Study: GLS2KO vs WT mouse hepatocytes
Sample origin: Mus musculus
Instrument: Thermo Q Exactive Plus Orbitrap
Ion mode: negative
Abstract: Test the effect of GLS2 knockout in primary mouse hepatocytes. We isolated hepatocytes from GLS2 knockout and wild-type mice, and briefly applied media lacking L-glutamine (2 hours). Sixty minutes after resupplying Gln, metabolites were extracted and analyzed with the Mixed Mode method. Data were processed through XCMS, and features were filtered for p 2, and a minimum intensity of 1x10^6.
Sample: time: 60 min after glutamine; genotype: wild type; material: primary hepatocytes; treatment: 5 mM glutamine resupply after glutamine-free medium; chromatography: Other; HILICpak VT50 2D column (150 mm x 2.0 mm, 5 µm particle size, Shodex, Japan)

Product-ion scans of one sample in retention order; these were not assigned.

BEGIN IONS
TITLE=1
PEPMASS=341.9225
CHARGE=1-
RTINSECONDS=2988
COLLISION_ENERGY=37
126.9051 100
END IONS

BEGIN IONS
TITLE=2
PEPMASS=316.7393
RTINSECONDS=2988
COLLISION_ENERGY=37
112.0191 3
126.9049 24
172.9892 3
228.2803 3
316.7397 100
END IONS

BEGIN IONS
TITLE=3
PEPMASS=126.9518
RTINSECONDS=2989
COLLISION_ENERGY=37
126.9051 100
END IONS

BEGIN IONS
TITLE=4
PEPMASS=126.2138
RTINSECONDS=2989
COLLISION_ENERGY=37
71.2546 32
71.8737 63
71.8771 45
81.0098 36
97.3886 40
104.5226 40
126.2114 100
END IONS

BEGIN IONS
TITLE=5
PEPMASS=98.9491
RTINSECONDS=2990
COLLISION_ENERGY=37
82.9542 4
98.9491 100
END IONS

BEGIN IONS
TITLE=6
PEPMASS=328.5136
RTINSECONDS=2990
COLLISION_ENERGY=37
126.9051 100
END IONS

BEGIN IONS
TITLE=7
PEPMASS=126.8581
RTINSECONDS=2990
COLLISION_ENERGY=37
126.9052 100
END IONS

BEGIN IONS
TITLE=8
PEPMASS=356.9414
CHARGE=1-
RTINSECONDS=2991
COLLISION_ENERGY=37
126.9051 100
END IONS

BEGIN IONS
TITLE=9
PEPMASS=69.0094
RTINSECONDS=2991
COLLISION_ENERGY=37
61.2202 23
69.0095 100
END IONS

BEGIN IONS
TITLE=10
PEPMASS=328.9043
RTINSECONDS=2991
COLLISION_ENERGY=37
126.9052 100
END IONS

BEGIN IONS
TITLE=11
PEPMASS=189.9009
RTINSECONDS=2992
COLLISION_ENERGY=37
71.1869 14
126.9053 100
END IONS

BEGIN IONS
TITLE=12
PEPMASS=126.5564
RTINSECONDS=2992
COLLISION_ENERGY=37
126.9050 100
127.0491 1
END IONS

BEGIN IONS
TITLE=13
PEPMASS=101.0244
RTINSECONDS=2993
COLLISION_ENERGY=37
84.9513 100
END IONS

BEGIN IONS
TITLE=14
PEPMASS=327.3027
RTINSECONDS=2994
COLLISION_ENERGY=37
126.9051 100
188.0952 9
228.7414 6
237.0182 7
259.1946 6
266.9047 6
END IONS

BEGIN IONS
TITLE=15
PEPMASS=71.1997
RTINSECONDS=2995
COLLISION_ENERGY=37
71.2028 100
71.5207 15
END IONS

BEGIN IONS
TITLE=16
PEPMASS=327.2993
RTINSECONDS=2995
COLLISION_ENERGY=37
58.8905 5
126.9049 100
166.9013 6
180.1693 6
END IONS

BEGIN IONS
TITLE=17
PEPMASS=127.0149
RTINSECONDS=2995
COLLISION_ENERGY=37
126.9051 100
END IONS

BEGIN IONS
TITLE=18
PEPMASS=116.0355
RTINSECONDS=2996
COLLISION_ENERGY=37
81.5422 91
89.0149 100
92.4204 88
99.5382 93
101.0286 90
END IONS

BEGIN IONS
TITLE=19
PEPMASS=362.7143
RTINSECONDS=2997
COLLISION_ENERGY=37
126.9051 80
251.9911 3
298.2777 3
362.7154 100
END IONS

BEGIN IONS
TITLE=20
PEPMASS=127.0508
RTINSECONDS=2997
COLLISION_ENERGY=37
126.9051 100
END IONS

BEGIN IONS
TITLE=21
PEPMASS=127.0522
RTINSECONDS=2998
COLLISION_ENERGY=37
126.9052 100
END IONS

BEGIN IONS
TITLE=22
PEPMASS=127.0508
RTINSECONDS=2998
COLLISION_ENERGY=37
126.9049 100
127.0481 1
END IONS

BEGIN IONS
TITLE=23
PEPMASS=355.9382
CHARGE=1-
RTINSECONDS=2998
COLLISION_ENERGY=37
126.9050 100
END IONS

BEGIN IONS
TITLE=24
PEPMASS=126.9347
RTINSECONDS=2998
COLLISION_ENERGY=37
126.9050 100
END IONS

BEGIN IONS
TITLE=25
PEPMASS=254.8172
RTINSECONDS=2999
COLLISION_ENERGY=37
126.9051 100
254.8175 11
END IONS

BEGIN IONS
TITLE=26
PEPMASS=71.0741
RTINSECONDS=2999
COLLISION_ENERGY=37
51.1184 100
END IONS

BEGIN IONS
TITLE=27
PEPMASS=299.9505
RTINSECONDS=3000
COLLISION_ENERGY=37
98.9491 47
126.9051 100
254.8181 6
END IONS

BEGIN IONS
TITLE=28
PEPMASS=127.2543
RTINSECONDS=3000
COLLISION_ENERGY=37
126.9051 100
127.0497 1
END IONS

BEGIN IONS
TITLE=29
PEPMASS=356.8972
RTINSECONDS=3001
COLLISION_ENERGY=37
126.9052 100
END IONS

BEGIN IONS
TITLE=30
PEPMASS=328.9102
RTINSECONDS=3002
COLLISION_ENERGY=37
126.9051 100
END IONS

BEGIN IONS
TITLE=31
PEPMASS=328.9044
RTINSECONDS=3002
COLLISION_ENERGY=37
126.9051 100
END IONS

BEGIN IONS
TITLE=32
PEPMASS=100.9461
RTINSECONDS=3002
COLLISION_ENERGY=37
84.9513 5
100.9462 100
END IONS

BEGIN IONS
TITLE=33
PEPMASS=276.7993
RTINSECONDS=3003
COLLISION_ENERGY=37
126.9052 100
276.7997 82
END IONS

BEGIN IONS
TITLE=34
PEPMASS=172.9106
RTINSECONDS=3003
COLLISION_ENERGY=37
65.0612 88
73.7399 100
81.8488 85
82.5901 88
96.6999 93
96.8955 88
161.9243 83
END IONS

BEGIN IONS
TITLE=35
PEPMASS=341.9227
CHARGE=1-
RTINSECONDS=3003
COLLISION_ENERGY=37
126.9051 100
END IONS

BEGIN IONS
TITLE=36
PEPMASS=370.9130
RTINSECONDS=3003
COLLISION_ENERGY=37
126.9051 100
END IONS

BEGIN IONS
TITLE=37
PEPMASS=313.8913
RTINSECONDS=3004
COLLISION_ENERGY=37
98.9492 17
126.9052 100
END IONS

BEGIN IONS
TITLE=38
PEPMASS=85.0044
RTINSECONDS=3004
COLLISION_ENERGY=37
72.3985 6
85.0044 100
END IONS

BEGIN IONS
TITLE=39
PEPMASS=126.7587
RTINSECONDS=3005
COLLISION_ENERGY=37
126.9051 100
END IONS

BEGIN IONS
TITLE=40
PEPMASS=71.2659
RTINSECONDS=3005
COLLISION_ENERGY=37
51.5361 100
61.5725 97
END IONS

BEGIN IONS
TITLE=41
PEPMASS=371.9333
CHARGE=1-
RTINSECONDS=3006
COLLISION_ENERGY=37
126.9052 100
END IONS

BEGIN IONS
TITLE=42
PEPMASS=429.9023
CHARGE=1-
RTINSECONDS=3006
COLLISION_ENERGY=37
71.8546 7
126.9053 100
END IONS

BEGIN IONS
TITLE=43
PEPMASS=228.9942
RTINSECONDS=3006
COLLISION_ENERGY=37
95.4261 99
100.9611 98
111.8956 100
END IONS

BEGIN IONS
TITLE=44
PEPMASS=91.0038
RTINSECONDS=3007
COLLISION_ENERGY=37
56.4814 30
56.7456 30
58.3977 31
63.2875 31
66.5364 32
71.2697 100
74.0134 36
83.0273 34
END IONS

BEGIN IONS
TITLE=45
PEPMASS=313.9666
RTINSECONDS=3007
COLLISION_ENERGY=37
71.0114 3
98.9491 14
126.9052 100
END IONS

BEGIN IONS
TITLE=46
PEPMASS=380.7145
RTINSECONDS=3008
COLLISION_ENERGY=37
126.9051 100
380.7149 13
END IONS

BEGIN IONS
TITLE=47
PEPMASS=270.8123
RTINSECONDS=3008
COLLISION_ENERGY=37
126.9051 100
END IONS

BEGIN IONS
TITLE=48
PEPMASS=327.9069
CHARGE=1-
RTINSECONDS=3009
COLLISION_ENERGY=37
126.9051 100
END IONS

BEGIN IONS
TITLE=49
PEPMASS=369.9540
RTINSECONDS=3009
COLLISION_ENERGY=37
126.9051 100
END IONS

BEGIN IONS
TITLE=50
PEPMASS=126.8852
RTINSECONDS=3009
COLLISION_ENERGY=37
126.9051 100
END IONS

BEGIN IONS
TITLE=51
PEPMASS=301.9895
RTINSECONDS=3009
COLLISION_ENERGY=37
100.9461 9
126.9050 100
END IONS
